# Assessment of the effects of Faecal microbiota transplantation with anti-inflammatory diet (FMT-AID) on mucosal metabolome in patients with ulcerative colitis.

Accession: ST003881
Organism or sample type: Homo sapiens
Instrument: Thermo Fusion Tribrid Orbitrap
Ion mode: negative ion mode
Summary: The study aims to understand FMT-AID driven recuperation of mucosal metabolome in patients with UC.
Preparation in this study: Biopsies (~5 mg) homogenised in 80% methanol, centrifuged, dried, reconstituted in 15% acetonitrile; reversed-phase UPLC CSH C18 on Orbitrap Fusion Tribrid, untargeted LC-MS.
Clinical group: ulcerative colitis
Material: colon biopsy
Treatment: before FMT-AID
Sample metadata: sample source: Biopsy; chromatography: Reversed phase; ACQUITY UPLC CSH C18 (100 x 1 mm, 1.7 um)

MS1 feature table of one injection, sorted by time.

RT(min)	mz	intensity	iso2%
10.94	489.2861	4.6e4	-
10.94	727.4186	4.2e4	-
10.94	544.2664	4.0e4	-
10.94	90.9942	3.4e4	-
10.94	324.2182	3.0e4	-
10.94	200.0928	8.1e3	-
10.97	524.3721	1.1e4	-
10.97	554.3832	9.5e3	-
10.97	193.0870	8.7e3	-
11.00	490.3305	9.2e4	-
11.00	466.3304	8.9e4	-
11.00	778.5613	7.0e4	-
11.00	584.5167	6.6e4	-
11.00	419.2570	5.2e4	-
11.00	383.1898	2.6e4	-
11.00	626.5369	1.5e4	-
11.00	850.5617	1.5e4	-
11.00	786.5299	1.4e4	-
11.00	719.5350	1.4e4	-
11.00	750.5298	1.3e4	-
11.00	885.5507	1.2e4	-
11.00	129.9362	1.0e4	-
11.00	593.4789	8.2e3	-
11.00	557.2888	7.4e3	-
11.03	91.0050	4.3e4	-
11.03	614.3469	3.8e4	-
11.03	91.0131	3.4e4	-
11.03	830.5917	2.2e4	-
11.03	470.1978	2.0e4	-
11.03	617.4177	1.8e4	-
11.03	433.2363	1.4e4	-
11.03	539.3372	1.3e4	-
11.03	701.5130	1.3e4	-
11.03	276.1606	1.0e4	-
11.03	138.0195	1.0e4	-
11.03	499.3092	9.8e3	-
11.03	515.2815	9.6e3	-
11.03	640.4254	9.5e3	-
11.06	485.2819	1.3e5	20
11.06	554.4792	1.1e5	-
